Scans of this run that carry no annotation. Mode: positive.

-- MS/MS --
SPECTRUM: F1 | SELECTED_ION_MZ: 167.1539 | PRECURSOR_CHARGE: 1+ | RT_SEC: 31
Ion m/z   I
-------------------
84.9603   1.00
102.9707  0.25
120.9811  0.15
125.9864  0.03
143.9969  0.06
152.0580  0.05
167.1543  0.13

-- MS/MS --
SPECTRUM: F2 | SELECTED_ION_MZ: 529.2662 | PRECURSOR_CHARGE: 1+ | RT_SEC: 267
Ion m/z   I
-------------------
86.0969   0.11
120.0810  0.04
182.0961  0.03
185.1645  0.02
186.1003  0.03
196.1120  0.05
211.1353  0.22
212.1432  0.60
230.0896  0.04
245.1130  1.00
268.1327  0.03
285.1594  0.29

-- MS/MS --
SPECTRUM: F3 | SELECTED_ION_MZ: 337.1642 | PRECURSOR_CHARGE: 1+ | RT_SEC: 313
Ion m/z   I
-------------------
79.0548   0.12
81.0705   0.15
86.0970   0.30
87.0446   0.12
91.0547   0.16
93.0704   0.15
95.0497   0.17
95.0861   0.13
101.0602  0.11
105.0703  0.16
107.0859  0.15
109.0653  0.16
109.1015  0.17
117.0700  0.10
119.0856  0.16
121.1016  0.10
131.0857  0.12
133.1012  0.12
135.0809  0.12
145.1013  0.14
157.1010  0.12
161.0961  0.12
173.0964  0.10
175.1113  0.11
187.1121  0.11
203.1075  0.12
213.1267  0.12
241.1223  0.14
255.1384  0.15
259.1318  0.12
273.1480  0.13
283.1326  0.16
301.1438  0.24
319.1165  0.17
319.1549  0.29
337.1626  1.00

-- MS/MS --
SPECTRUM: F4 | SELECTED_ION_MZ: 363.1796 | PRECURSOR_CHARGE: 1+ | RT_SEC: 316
Ion m/z   I
-------------------
79.0550   0.07
81.0704   0.09
86.0970   0.12
87.0447   0.08
91.0547   0.07
93.0704   0.08
95.0496   0.07
95.0859   0.08
97.0650   0.05
105.0701  0.08
107.0859  0.05
109.0651  0.08
109.1017  0.06
119.0857  0.08
120.0807  0.06
123.0807  0.06
129.0701  0.05
131.0856  0.07
133.1009  0.06
135.0805  0.06
143.0858  0.05
145.1014  0.05
147.0810  0.06
149.0963  0.05
157.1012  0.06
159.1167  0.05
173.0959  0.05
189.0901  0.05
201.0913  0.04
229.1204  0.06
245.1133  0.06
299.1645  0.05
327.1607  0.05
345.1324  0.09
345.1713  0.13
363.1793  1.00

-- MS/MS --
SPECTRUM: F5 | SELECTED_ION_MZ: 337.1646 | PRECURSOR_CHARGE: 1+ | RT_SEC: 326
Ion m/z   I
-------------------
79.0548   0.11
81.0704   0.11
86.0970   0.16
91.0547   0.13
93.0703   0.14
95.0497   0.10
95.0860   0.09
101.0600  0.09
105.0702  0.14
107.0860  0.14
109.0652  0.12
117.0370  0.08
119.0858  0.11
121.0651  0.09
121.1013  0.08
133.1011  0.11
135.0804  0.10
137.0600  0.11
143.0858  0.09
145.1013  0.10
147.0803  0.12
157.1011  0.09
159.1166  0.08
161.0963  0.09
171.1164  0.08
175.1118  0.09
203.1070  0.08
217.1215  0.08
255.1384  0.08
259.1329  0.08
273.1486  0.11
277.1431  0.11
301.1439  0.14
319.1153  0.11
319.1539  0.23
337.1609  1.00

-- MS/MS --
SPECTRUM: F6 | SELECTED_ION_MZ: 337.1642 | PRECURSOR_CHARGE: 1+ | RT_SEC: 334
Ion m/z   I
-------------------
79.0548   0.14
81.0704   0.15
86.0970   0.26
91.0547   0.19
93.0703   0.17
95.0496   0.19
105.0702  0.23
107.0860  0.14
109.0650  0.21
117.0701  0.10
119.0859  0.16
121.0650  0.12
121.1013  0.11
123.0805  0.11
131.0855  0.13
133.0647  0.14
133.1010  0.15
135.0803  0.12
137.0593  0.14
143.0857  0.11
145.1011  0.18
147.0805  0.13
161.0962  0.13
163.1116  0.11
171.1163  0.11
175.1118  0.11
181.1226  0.12
203.1065  0.11
217.1226  0.11
255.1376  0.15
273.1482  0.14
277.1434  0.13
301.1433  0.18
319.1155  0.11
319.1537  0.27
337.1617  1.00

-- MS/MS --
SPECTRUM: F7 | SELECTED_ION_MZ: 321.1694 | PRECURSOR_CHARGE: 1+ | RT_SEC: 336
Ion m/z   I
-------------------
79.0549   0.37
81.0705   0.59
85.0654   0.35
86.0971   0.65
91.0548   0.47
93.0704   0.54
95.0497   0.46
95.0862   0.41
97.0654   0.39
105.0703  0.60
107.0857  0.46
109.0651  0.65
119.0857  0.56
121.0652  0.35
121.1013  0.35
131.0856  0.43
133.1010  0.50
135.0806  0.39
145.1011  0.48
155.0852  0.37
157.1014  0.38
159.0800  0.38
159.1169  0.40
161.0961  0.42
170.1251  0.40
171.1170  0.34
173.0962  0.41
187.1116  0.75
257.1169  0.40
257.1542  0.36
275.1281  0.34
275.1579  0.35
277.1420  0.46
285.1492  0.74
303.1234  0.42
303.1595  1.00

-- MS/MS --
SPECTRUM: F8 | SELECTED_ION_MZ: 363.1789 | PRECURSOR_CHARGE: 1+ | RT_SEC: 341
Ion m/z   I
-------------------
79.0549   0.07
81.0705   0.06
83.0499   0.05
86.0969   0.07
87.0447   0.06
91.0546   0.07
93.0702   0.08
95.0497   0.07
95.0858   0.06
105.0703  0.06
107.0858  0.06
109.0652  0.08
119.0858  0.07
121.0652  0.07
131.0856  0.05
133.1009  0.05
135.0805  0.06
143.0852  0.04
145.1015  0.06
147.0803  0.05
149.0962  0.04
157.1010  0.06
161.0964  0.06
173.0963  0.08
183.1169  0.04
191.0699  0.06
201.1272  0.05
229.1223  0.14
285.1492  0.05
299.1284  0.04
299.1638  0.07
303.1596  0.07
325.1756  0.10
327.1596  0.06
345.1695  0.14
363.1783  1.00

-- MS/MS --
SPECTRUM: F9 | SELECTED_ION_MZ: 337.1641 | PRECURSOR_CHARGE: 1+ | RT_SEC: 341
Ion m/z   I
-------------------
79.0548   0.17
81.0704   0.22
86.0969   0.17
91.0547   0.16
93.0703   0.20
95.0497   0.19
97.0650   0.14
105.0703  0.27
107.0857  0.22
109.0651  0.18
119.0857  0.23
121.0649  0.16
121.1015  0.14
123.0806  0.16
131.0856  0.14
133.1010  0.16
135.0804  0.15
137.0596  0.23
143.0856  0.13
145.1015  0.15
147.0805  0.15
149.0961  0.14
157.1008  0.18
159.0803  0.13
161.0961  0.18
171.1164  0.14
175.1120  0.20
177.0905  0.15
255.1382  0.21
259.1332  0.17
273.1488  0.32
277.1425  0.20
283.1339  0.13
301.1434  0.35
319.1542  0.39
337.1617  1.00

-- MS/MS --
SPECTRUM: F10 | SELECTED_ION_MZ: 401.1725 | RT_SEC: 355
Ion m/z   I
-------------------
86.0969   0.36
93.0704   0.46
95.0497   0.35
101.0602  0.59
105.0703  0.36
119.0857  0.46
121.1014  0.35
129.0547  0.53
133.1013  0.49
145.1012  0.60
149.0597  0.79
157.1013  0.67
163.0752  0.35
181.1224  0.38
182.1260  0.35
191.0707  0.37
197.0807  0.60
203.0622  0.40
203.1063  0.59
217.0778  0.36
231.1008  0.38
235.0885  0.35
245.0731  0.48
249.0678  0.46
263.0831  0.99
265.1583  0.44
269.1533  0.66
273.0679  0.35
283.1690  0.54
291.0777  0.39
293.1538  0.43
309.0883  0.50
311.1637  0.93
329.1744  0.43
365.1513  1.00
378.1082  0.48

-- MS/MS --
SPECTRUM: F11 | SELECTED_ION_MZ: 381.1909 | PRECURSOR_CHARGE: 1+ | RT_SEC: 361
Ion m/z   I
-------------------
79.0548   0.10
81.0705   0.09
83.0861   0.10
91.0547   0.11
93.0704   0.13
95.0496   0.09
105.0703  0.12
107.0859  0.14
109.0651  0.10
119.0858  0.10
121.0650  0.12
121.1014  0.10
145.1014  0.09
147.0804  0.10
149.0598  0.13
149.0963  0.11
151.0754  0.10
163.0754  0.10
191.0702  0.35
215.1064  0.10
217.1219  0.09
219.0998  0.11
233.1166  0.11
245.1160  0.10
247.1326  0.10
257.1535  0.08
259.1323  0.13
261.1117  0.09
261.1481  0.19
285.1481  0.13
287.1278  0.26
299.1651  0.08
303.1588  0.97
322.1882  0.14
345.1694  1.00
363.1801  0.35

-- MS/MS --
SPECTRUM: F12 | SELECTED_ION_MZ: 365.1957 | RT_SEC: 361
Ion m/z   I
-------------------
79.0547   0.14
81.0705   0.16
86.0971   0.12
91.0548   0.13
93.0704   0.15
95.0495   0.12
95.0860   0.10
97.0652   0.11
105.0702  0.17
107.0858  0.13
109.0653  0.19
119.0859  0.14
121.0651  0.14
131.0856  0.13
133.1016  0.14
135.0805  0.11
145.1014  0.12
147.0568  0.13
147.0804  0.14
149.0959  0.15
157.1012  0.16
159.0804  0.11
161.0959  0.13
163.1118  0.17
171.1164  0.10
173.0959  0.13
181.1221  0.31
185.0958  0.11
283.1695  0.11
301.1429  0.12
301.1804  0.11
311.1646  0.16
329.1751  0.25
347.1472  0.14
347.1852  0.20
365.1949  1.00

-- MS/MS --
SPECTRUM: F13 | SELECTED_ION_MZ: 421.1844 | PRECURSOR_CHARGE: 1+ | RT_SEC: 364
Ion m/z   I
-------------------
79.0549   0.72
81.0704   0.79
86.0970   0.75
87.0445   0.79
91.0546   0.93
93.0705   0.77
95.0496   0.79
95.0862   0.70
97.0654   0.50
105.0704  0.88
107.0495  0.55
107.0860  0.79
109.0652  1.00
109.1016  0.77
111.0445  0.47
117.0372  0.58
117.0702  0.61
119.0857  0.80
121.0652  0.70
121.1013  0.53
123.0808  0.54
129.0700  0.50
131.0856  0.76
133.1013  0.57
135.0805  0.67
137.0597  0.61
143.0854  0.64
145.1012  0.58
147.0802  0.71
149.0600  0.65
157.1013  0.57
159.0804  0.59
161.0964  0.56
287.1635  0.81
385.1634  0.62
403.1721  0.61

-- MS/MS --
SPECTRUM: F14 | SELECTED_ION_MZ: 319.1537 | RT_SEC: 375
Ion m/z   I
-------------------
79.0547   0.17
81.0704   0.22
86.0969   0.11
91.0547   0.17
93.0704   0.17
95.0496   0.18
95.0858   0.17
105.0701  0.22
107.0858  0.15
109.0649  0.15
117.0700  0.12
119.0857  0.27
121.0651  0.12
121.1015  0.14
131.0855  0.16
133.0647  0.12
133.1011  0.17
135.0806  0.12
143.0858  0.11
145.1011  0.18
147.0804  0.15
157.1011  0.16
159.1169  0.15
161.0960  0.12
173.0958  0.14
175.1114  0.13
185.0962  0.11
213.1271  0.13
241.1211  0.16
255.1377  0.18
259.1322  0.13
273.1495  0.15
277.1434  0.16
283.1339  0.15
301.1452  0.25
319.1534  1.00

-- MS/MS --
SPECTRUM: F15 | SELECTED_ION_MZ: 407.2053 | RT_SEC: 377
Ion m/z   I
-------------------
79.0549   0.16
81.0706   0.13
86.0969   0.09
91.0548   0.11
93.0704   0.14
95.0497   0.14
95.0859   0.09
97.0652   0.07
105.0702  0.14
107.0494  0.08
107.0860  0.10
109.0650  0.14
117.0370  0.07
117.0699  0.07
119.0856  0.14
121.0650  0.11
121.1014  0.08
123.0807  0.07
129.0701  0.09
131.0857  0.12
133.0650  0.07
133.1013  0.09
135.0804  0.11
143.0858  0.08
145.0653  0.08
145.1014  0.13
147.0805  0.10
149.0599  0.07
149.0963  0.09
159.0805  0.07
161.0965  0.08
167.0709  0.07
173.0963  0.07
371.1882  0.15
389.1990  0.13
407.2067  1.00

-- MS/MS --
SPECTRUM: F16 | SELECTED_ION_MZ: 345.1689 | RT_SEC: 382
Ion m/z   I
-------------------
79.0548   0.09
81.0705   0.13
86.0969   0.08
87.0447   0.10
91.0547   0.11
93.0704   0.13
95.0496   0.09
95.0859   0.11
97.0650   0.08
99.0444   0.07
101.0601  0.08
105.0703  0.10
107.0495  0.07
107.0858  0.11
109.0650  0.09
119.0860  0.10
121.0653  0.09
121.1013  0.08
123.0807  0.07
131.0856  0.10
135.0805  0.09
137.0964  0.08
143.0855  0.06
145.1016  0.07
147.0812  0.07
157.1010  0.09
161.0956  0.07
163.0753  0.06
171.1168  0.07
173.0965  0.10
259.1331  0.09
285.1489  0.06
287.1272  0.17
299.1642  0.06
327.1600  0.13
345.1684  1.00

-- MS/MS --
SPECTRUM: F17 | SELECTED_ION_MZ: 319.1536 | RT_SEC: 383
Ion m/z   I
-------------------
79.0549   0.12
81.0705   0.18
86.0970   0.12
91.0547   0.18
93.0704   0.20
95.0496   0.16
95.0859   0.16
105.0703  0.20
107.0859  0.18
109.0651  0.13
117.0701  0.11
119.0857  0.23
121.0651  0.15
123.0439  0.11
131.0855  0.16
133.0650  0.12
133.1014  0.13
143.0858  0.13
145.1012  0.16
147.0811  0.13
147.1167  0.11
151.0755  0.12
157.1013  0.13
159.1172  0.12
161.0960  0.14
173.0961  0.11
175.1116  0.12
241.1217  0.15
255.1381  0.16
259.1329  0.15
273.1487  0.13
277.1433  0.23
283.1328  0.11
301.1437  0.26
301.1805  0.13
319.1523  1.00

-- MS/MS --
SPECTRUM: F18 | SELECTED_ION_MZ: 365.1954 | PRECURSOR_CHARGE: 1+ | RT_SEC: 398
Ion m/z   I
-------------------
79.0549   0.15
81.0705   0.22
91.0548   0.22
93.0705   0.22
95.0497   0.13
95.0861   0.23
105.0702  0.23
107.0494  0.12
107.0858  0.25
109.0653  0.18
109.1015  0.16
117.0702  0.13
119.0858  0.21
121.0650  0.17
121.1015  0.13
123.0806  0.13
131.0856  0.17
133.1014  0.27
135.0804  0.20
143.0856  0.12
145.1011  0.14
149.0962  0.18
151.1118  0.25
157.1014  0.13
159.1169  0.13
161.0961  0.19
171.1169  0.26
175.1118  0.13
177.0913  0.13
179.1064  0.16
311.1643  0.11
329.1744  0.24
329.2117  0.12
347.1838  0.29
347.2232  0.16
365.1937  1.00

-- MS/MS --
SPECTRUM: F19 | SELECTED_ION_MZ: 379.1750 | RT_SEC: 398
Ion m/z   I
-------------------
79.0549   0.31
81.0705   0.38
86.0968   0.23
89.0425   0.22
91.0547   0.32
93.0702   0.28
95.0497   0.36
95.0860   0.30
105.0703  0.32
107.0494  0.20
107.0856  0.24
109.0652  0.45
117.0703  0.30
119.0856  0.35
121.0649  0.25
123.0805  0.24
131.0857  0.31
133.1014  0.30
135.0808  0.29
143.0853  0.21
145.1012  0.29
147.0805  0.30
149.0597  0.22
149.0961  0.21
157.1012  0.22
159.0806  0.20
161.0961  0.27
163.0754  0.20
163.1115  0.19
173.0957  0.21
175.0752  0.20
297.1484  0.20
315.1594  0.21
343.1533  0.30
361.1620  0.32
379.1715  1.00

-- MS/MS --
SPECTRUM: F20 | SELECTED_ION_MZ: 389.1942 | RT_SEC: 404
Ion m/z   I
-------------------
79.0549   0.13
81.0706   0.15
87.0446   0.06
91.0547   0.13
93.0704   0.13
95.0496   0.12
95.0860   0.10
97.0652   0.06
105.0702  0.15
107.0494  0.08
107.0861  0.12
109.0651  0.12
109.1013  0.06
117.0700  0.08
119.0857  0.12
121.0649  0.06
121.1011  0.07
129.0699  0.06
131.0854  0.10
133.0650  0.06
133.1014  0.07
135.0806  0.10
143.0854  0.07
145.0651  0.08
145.1015  0.09
147.0798  0.08
147.1173  0.06
149.0966  0.06
157.1006  0.07
159.0804  0.08
161.0956  0.09
173.0963  0.06
180.0386  0.16
353.1747  0.06
371.1839  0.10
389.1937  1.00

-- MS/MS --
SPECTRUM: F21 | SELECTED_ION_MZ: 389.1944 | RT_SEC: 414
Ion m/z   I
-------------------
79.0548   0.13
81.0704   0.19
91.0547   0.16
93.0704   0.18
95.0496   0.15
95.0861   0.12
105.0702  0.21
107.0493  0.12
107.0859  0.13
109.0652  0.14
111.0808  0.08
117.0703  0.10
119.0857  0.21
121.0649  0.11
121.1015  0.10
129.0701  0.11
131.0856  0.15
133.0646  0.10
133.1018  0.09
135.0801  0.08
143.0854  0.07
145.1013  0.11
147.0808  0.08
147.1168  0.07
149.0962  0.08
151.0755  0.07
155.0857  0.08
159.0806  0.08
159.1166  0.07
161.0962  0.10
171.1168  0.08
173.0953  0.09
175.1118  0.07
353.1746  0.09
371.1851  0.12
389.1937  1.00

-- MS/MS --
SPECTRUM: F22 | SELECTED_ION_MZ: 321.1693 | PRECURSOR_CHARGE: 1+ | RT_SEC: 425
Ion m/z   I
-------------------
79.0548   0.09
81.0705   0.10
91.0547   0.08
93.0703   0.08
95.0496   0.08
95.0860   0.08
100.1124  0.13
105.0702  0.10
107.0858  0.12
109.0651  0.10
109.1014  0.07
117.0701  0.07
119.0857  0.11
121.0649  0.09
121.1014  0.08
123.0808  0.07
131.0856  0.11
133.1013  0.07
135.0805  0.09
145.1010  0.10
147.0805  0.06
149.0961  0.07
151.0753  0.06
157.1010  0.07
159.0802  0.06
159.1164  0.07
161.0960  0.06
165.0913  0.06
173.0959  0.06
210.1128  0.07
257.1533  0.08
261.1489  0.06
275.1635  0.07
285.1483  0.11
303.1584  0.20
321.1672  1.00

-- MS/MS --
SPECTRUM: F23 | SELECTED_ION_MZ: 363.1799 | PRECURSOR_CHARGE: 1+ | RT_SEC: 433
Ion m/z   I
-------------------
81.0704   0.14
91.0546   0.13
93.0704   0.16
101.0600  0.15
105.0703  0.18
107.0859  0.21
109.0652  0.15
119.0857  0.17
121.0650  0.14
131.0854  0.13
135.0804  0.14
145.1012  0.14
149.0598  0.14
159.0801  0.13
161.0960  0.14
163.0751  0.14
173.0957  0.21
189.1276  0.16
191.0703  0.45
201.0912  0.14
205.1220  0.14
219.1015  0.54
231.1015  0.15
233.1168  0.23
257.1535  0.20
259.1327  0.46
261.1123  0.45
267.1385  0.15
285.1484  0.45
287.1278  0.90
299.1644  0.31
303.1589  0.71
317.1744  0.14
327.1587  0.33
345.1694  1.00
363.1778  0.76

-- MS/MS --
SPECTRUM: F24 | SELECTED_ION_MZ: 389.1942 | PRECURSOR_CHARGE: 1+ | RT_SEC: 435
Ion m/z   I
-------------------
79.0549   0.12
81.0706   0.14
91.0548   0.10
93.0705   0.11
95.0497   0.10
95.0860   0.08
105.0702  0.11
107.0494  0.09
107.0860  0.12
109.0654  0.11
109.1016  0.07
117.0372  0.12
117.0699  0.07
119.0858  0.16
121.0650  0.08
121.1014  0.11
123.0805  0.06
129.0703  0.07
131.0857  0.09
133.1013  0.06
135.0804  0.07
143.0850  0.06
145.0650  0.06
145.1014  0.08
147.0804  0.06
149.0958  0.06
155.0856  0.06
159.0804  0.05
161.0960  0.07
167.0706  0.07
173.0961  0.06
177.0913  0.08
178.0943  0.06
353.1735  0.06
371.1850  0.10
389.1937  1.00

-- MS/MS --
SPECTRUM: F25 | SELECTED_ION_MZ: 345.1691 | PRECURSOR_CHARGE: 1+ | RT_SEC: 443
Ion m/z   I
-------------------
79.0548   0.10
81.0704   0.13
83.0498   0.07
91.0547   0.11
93.0702   0.13
95.0497   0.08
95.0863   0.08
105.0702  0.12
107.0858  0.11
109.0651  0.11
119.0858  0.14
121.0649  0.08
121.1015  0.07
133.1015  0.09
135.0803  0.11
137.0964  0.06
143.0856  0.07
145.1014  0.09
149.0598  0.11
149.0961  0.07
161.0962  0.10
163.0754  0.06
165.0547  0.09
169.1006  0.07
173.0962  0.09
191.0703  0.07
215.1063  0.07
239.1434  0.06
267.1383  0.06
281.1531  0.12
285.1483  0.12
287.1278  0.08
299.1632  0.08
309.1469  0.13
327.1592  0.21
345.1678  1.00

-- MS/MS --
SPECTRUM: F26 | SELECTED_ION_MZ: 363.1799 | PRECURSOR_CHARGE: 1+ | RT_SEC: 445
Ion m/z   I
-------------------
79.0549   0.17
81.0705   0.26
91.0548   0.20
93.0704   0.24
95.0496   0.27
95.0861   0.20
101.0601  0.16
105.0703  0.20
107.0496  0.16
107.0860  0.19
109.0652  0.29
109.1016  0.18
119.0857  0.22
121.0650  0.26
121.1014  0.17
131.0857  0.20
133.1013  0.16
135.0806  0.16
145.1012  0.22
147.0804  0.17
149.0599  0.23
157.1013  0.18
159.0806  0.21
159.1171  0.18
161.0960  0.22
173.0961  0.18
191.0708  0.17
219.1007  0.16
285.1497  0.28
287.1283  0.18
299.1637  0.37
303.1585  0.34
309.1481  0.17
327.1588  0.46
345.1697  0.65
363.1779  1.00

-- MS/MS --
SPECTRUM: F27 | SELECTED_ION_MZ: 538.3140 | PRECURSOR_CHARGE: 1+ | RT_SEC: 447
Ion m/z   I
-------------------
81.0705   0.29
91.0548   0.22
93.0704   0.28
95.0860   0.35
105.0702  0.26
107.0858  0.25
109.1015  0.35
117.0703  0.19
119.0857  0.47
121.1013  0.19
131.0856  0.23
133.1013  0.38
143.0855  0.30
145.1011  0.25
147.0805  0.35
147.1168  0.18
161.0961  0.27
165.0908  0.21
185.1323  0.20
187.1481  0.22
189.0909  0.35
189.1637  0.35
201.0675  0.48
207.1013  0.36
207.1743  0.47
225.1117  0.26
243.0785  0.27
243.1219  0.33
261.0884  0.23
279.0989  0.55
377.2473  0.21
395.2582  0.33
413.2690  0.44
431.2810  0.40
467.2559  0.33
538.3076  1.00

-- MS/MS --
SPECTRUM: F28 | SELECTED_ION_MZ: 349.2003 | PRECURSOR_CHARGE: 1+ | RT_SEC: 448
Ion m/z   I
-------------------
79.0548   0.24
81.0704   0.31
83.0495   0.13
91.0547   0.19
93.0703   0.26
95.0496   0.14
95.0859   0.22
105.0702  0.26
107.0494  0.14
107.0858  0.23
109.0650  0.23
109.1015  0.19
117.0699  0.16
119.0856  0.20
121.0649  0.28
121.1014  0.16
123.0806  0.18
129.0698  0.12
131.0857  0.22
133.1011  0.21
135.0804  0.17
143.0856  0.19
145.1012  0.16
147.0804  0.16
149.0962  0.21
151.0753  0.12
159.0802  0.15
161.0958  0.19
163.0750  0.13
169.1007  0.12
173.0960  0.13
229.1223  0.12
313.1798  0.19
331.1522  0.14
331.1897  0.28
349.1984  1.00

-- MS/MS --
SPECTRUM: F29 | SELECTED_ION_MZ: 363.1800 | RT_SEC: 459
Ion m/z   I
-------------------
79.0548   0.25
81.0705   0.43
91.0546   0.23
93.0704   0.35
95.0496   0.26
95.0860   0.28
105.0702  0.26
107.0859  0.30
109.0653  0.31
119.0857  0.27
121.0651  0.31
121.1012  0.22
131.0857  0.26
133.1013  0.30
135.0805  0.27
137.0596  0.20
145.1013  0.24
149.0597  0.71
149.0956  0.24
157.1012  0.22
159.0804  0.35
159.1170  0.20
161.0962  0.34
171.1166  0.21
173.0961  0.30
191.0705  0.24
199.1123  0.20
201.0905  0.23
281.1539  0.32
285.1490  0.42
287.1281  0.24
299.1640  0.32
309.1486  0.44
327.1588  0.71
345.1693  0.70
363.1771  1.00

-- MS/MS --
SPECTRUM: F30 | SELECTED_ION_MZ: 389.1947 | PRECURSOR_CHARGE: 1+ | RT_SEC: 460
Ion m/z   I
-------------------
79.0549   0.11
81.0704   0.14
91.0547   0.14
93.0703   0.13
95.0496   0.08
95.0861   0.09
105.0703  0.11
107.0494  0.08
107.0859  0.09
109.0651  0.14
109.1013  0.08
117.0699  0.07
119.0857  0.09
121.0652  0.07
121.1016  0.07
123.0804  0.06
129.0703  0.07
131.0856  0.09
133.0648  0.08
133.1017  0.07
135.0806  0.09
143.0854  0.07
145.0647  0.06
145.1015  0.09
147.0804  0.09
147.1165  0.06
149.0596  0.06
149.0968  0.05
157.1008  0.06
159.0801  0.06
159.1167  0.05
161.0961  0.07
163.1121  0.05
173.0962  0.06
371.1842  0.11
389.1931  1.00

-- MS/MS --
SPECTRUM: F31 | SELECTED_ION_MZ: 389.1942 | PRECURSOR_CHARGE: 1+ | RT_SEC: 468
Ion m/z   I
-------------------
79.0548   0.10
81.0705   0.15
91.0547   0.14
93.0703   0.13
95.0495   0.11
95.0859   0.11
105.0703  0.14
107.0494  0.08
107.0861  0.11
109.0651  0.15
109.1015  0.09
117.0699  0.12
119.0857  0.10
121.0648  0.07
121.1017  0.08
123.0806  0.06
129.0699  0.06
131.0855  0.10
133.1013  0.08
135.0806  0.10
137.0597  0.08
145.0650  0.08
145.1012  0.09
147.0805  0.13
147.1168  0.06
149.0599  0.07
155.0849  0.06
157.1013  0.09
159.0802  0.07
159.1161  0.06
161.0957  0.07
171.0807  0.06
173.0965  0.06
353.1718  0.07
371.1851  0.13
389.1931  1.00

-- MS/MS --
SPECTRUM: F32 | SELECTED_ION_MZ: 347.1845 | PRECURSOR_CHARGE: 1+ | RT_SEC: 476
Ion m/z   I
-------------------
79.0548   0.18
81.0704   0.18
91.0548   0.16
93.0704   0.20
95.0496   0.12
95.0859   0.15
105.0703  0.20
107.0495  0.12
107.0858  0.17
109.0651  0.18
109.1016  0.11
117.0701  0.11
119.0857  0.16
121.0650  0.15
121.1012  0.13
123.0806  0.10
129.0699  0.10
131.0856  0.17
133.1013  0.12
135.0804  0.14
143.0853  0.13
145.1012  0.15
147.0565  0.10
147.0803  0.16
149.0962  0.09
157.1012  0.21
159.0804  0.10
161.0961  0.10
163.0761  0.10
171.1166  0.09
203.1065  0.15
283.1678  0.11
301.1793  0.12
311.1634  0.18
329.1741  0.22
347.1833  1.00

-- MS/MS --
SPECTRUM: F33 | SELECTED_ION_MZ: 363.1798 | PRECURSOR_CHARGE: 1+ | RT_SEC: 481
Ion m/z   I
-------------------
79.0549   0.21
81.0706   0.35
91.0549   0.15
93.0703   0.28
95.0496   0.20
95.0859   0.22
97.0654   0.14
105.0703  0.26
107.0496  0.15
107.0859  0.23
109.0651  0.27
119.0858  0.27
121.0648  0.20
121.1015  0.14
123.0808  0.17
131.0859  0.15
133.0646  0.15
133.1013  0.22
135.0806  0.16
143.0856  0.17
145.1014  0.18
147.0803  0.19
159.0803  0.23
161.0963  0.17
173.0961  0.14
217.1222  0.14
243.1015  0.23
245.0808  0.20
271.0959  0.19
285.1484  0.15
289.1068  0.46
299.1647  0.17
303.1594  0.34
327.1587  0.54
345.1696  1.00
363.1773  0.77

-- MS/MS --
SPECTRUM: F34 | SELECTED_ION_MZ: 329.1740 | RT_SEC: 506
Ion m/z   I
-------------------
79.0549   0.09
81.0705   0.16
84.0814   0.13
91.0548   0.16
93.0704   0.16
95.0496   0.12
95.0861   0.14
105.0702  0.14
107.0497  0.10
107.0859  0.12
109.0654  0.12
109.1016  0.15
117.0704  0.09
119.0860  0.18
121.0651  0.14
121.1013  0.10
123.0810  0.11
129.0699  0.09
131.0860  0.09
133.0647  0.10
133.1011  0.15
143.0858  0.10
145.0647  0.09
145.1012  0.12
147.0803  0.12
149.0959  0.09
157.1011  0.11
161.0958  0.10
169.1008  0.10
185.0959  0.09
191.0703  0.18
265.1588  0.10
269.1541  0.11
283.1697  0.11
311.1649  0.26
329.1735  1.00

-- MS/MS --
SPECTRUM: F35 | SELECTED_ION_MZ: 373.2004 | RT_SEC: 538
Ion m/z   I
-------------------
79.0549   0.20
81.0704   0.28
91.0547   0.24
93.0703   0.20
95.0495   0.12
95.0859   0.18
105.0703  0.20
107.0495  0.20
107.0858  0.16
109.0650  0.24
115.0868  0.29
117.0701  0.17
119.0858  0.17
121.0648  0.16
121.1013  0.14
129.0700  0.15
131.0856  0.17
133.1014  0.14
135.0804  0.21
143.0858  0.14
145.1013  0.15
147.0805  0.14
147.1166  0.11
149.0962  0.11
155.0852  0.10
157.1012  0.11
158.1180  0.09
159.0806  0.14
159.1168  0.11
163.0749  0.10
169.1008  0.10
171.1168  0.09
256.2270  0.13
355.1909  0.12
355.2607  0.18
373.1990  1.00

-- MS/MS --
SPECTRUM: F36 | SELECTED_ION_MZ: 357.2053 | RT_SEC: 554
Ion m/z   I
-------------------
79.0548   0.18
81.0704   0.19
91.0548   0.20
93.0703   0.21
95.0496   0.13
95.0860   0.17
105.0703  0.22
107.0495  0.12
107.0859  0.14
109.0651  0.17
117.0701  0.16
119.0858  0.14
121.0649  0.14
121.1013  0.11
123.0807  0.10
129.0700  0.15
131.0854  0.16
133.0647  0.10
133.1013  0.13
135.0806  0.12
143.0856  0.15
145.1011  0.14
147.0808  0.12
147.1170  0.08
149.0961  0.11
155.0856  0.10
157.1009  0.11
159.0804  0.10
159.1166  0.08
161.0961  0.10
169.1008  0.12
173.0958  0.09
187.1121  0.08
321.1846  0.09
339.1955  0.14
357.2040  1.00

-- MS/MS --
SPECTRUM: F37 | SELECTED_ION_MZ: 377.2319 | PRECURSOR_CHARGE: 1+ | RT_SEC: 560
Ion m/z   I
-------------------
79.0548   0.44
81.0705   0.67
91.0547   0.60
93.0704   0.59
95.0496   0.24
95.0860   0.53
97.0651   0.17
105.0702  0.49
107.0495  0.24
107.0859  0.53
109.0651  0.31
109.1015  0.26
117.0701  0.57
119.0856  0.43
121.0649  0.28
121.1013  0.34
123.0807  0.23
129.0699  0.29
131.0857  0.68
133.1012  0.47
135.0805  0.25
135.1169  0.19
143.0852  0.30
145.1011  0.39
147.0805  0.26
147.1169  0.21
149.0963  0.20
157.1012  0.23
169.1009  0.21
171.1166  0.22
173.0964  0.17
173.1324  0.32
191.1427  0.20
341.2124  0.18
359.2234  0.19
377.2295  1.00

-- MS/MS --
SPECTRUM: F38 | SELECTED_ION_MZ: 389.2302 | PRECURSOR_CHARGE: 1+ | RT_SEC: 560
Ion m/z   I
-------------------
79.0548   0.14
81.0705   0.19
91.0547   0.17
93.0704   0.17
95.0495   0.14
95.0859   0.13
97.0653   0.09
105.0702  0.18
107.0495  0.12
107.0858  0.13
109.0652  0.16
109.1015  0.09
111.0443  0.06
117.0701  0.11
119.0858  0.16
121.0651  0.12
121.1012  0.09
123.0808  0.08
129.0699  0.10
131.0855  0.19
133.0647  0.08
133.1013  0.11
135.0805  0.11
143.0856  0.10
145.1009  0.15
147.0806  0.12
149.0961  0.10
151.0756  0.07
155.0851  0.08
157.1013  0.08
159.0811  0.10
159.1170  0.06
161.0961  0.12
169.1013  0.07
353.1720  0.21
389.2297  1.00

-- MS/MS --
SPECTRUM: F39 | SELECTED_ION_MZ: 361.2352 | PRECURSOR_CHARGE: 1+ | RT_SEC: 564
Ion m/z   I
-------------------
79.0549   0.16
81.0705   0.22
91.0547   0.18
93.0704   0.21
95.0496   0.09
95.0860   0.17
97.0652   0.08
105.0703  0.22
107.0495  0.08
107.0858  0.14
109.0652  0.15
109.1015  0.11
117.0702  0.12
119.0857  0.19
121.0652  0.10
121.1013  0.13
129.0700  0.14
131.0856  0.22
133.1012  0.13
135.0802  0.10
137.0963  0.08
143.0856  0.12
145.1011  0.16
147.0804  0.13
147.1172  0.09
149.0963  0.11
155.0854  0.11
157.1013  0.15
159.1168  0.09
169.1010  0.09
171.1171  0.12
183.1168  0.11
185.1330  0.08
325.2144  0.11
343.2260  0.14
361.2354  1.00

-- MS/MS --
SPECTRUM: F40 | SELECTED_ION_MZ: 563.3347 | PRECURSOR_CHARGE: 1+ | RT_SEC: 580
Ion m/z   I
-------------------
79.0548   0.46
81.0705   0.79
91.0547   0.59
93.0704   0.77
95.0860   0.84
105.0703  0.61
107.0494  0.38
107.0858  0.58
109.1015  0.87
117.0702  0.35
119.0858  1.00
121.1014  0.60
129.0700  0.40
131.0857  0.59
133.1013  0.75
135.1168  0.38
137.0963  0.43
143.0855  0.74
145.1012  0.65
147.0804  0.83
147.1167  0.41
159.1171  0.40
161.0960  0.66
165.0912  0.55
185.1325  0.36
187.1477  0.45
189.0910  0.78
189.1637  0.54
201.0677  0.96
207.1014  0.73
207.1744  0.59
225.1120  0.41
243.0794  0.42
243.1220  0.60
279.0988  0.45
413.2685  0.45

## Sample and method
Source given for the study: environmental samples
Acquired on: Q Exactive
Material: seawater dissolved organic matter
Method: IODA acquisition, positive mode
Project: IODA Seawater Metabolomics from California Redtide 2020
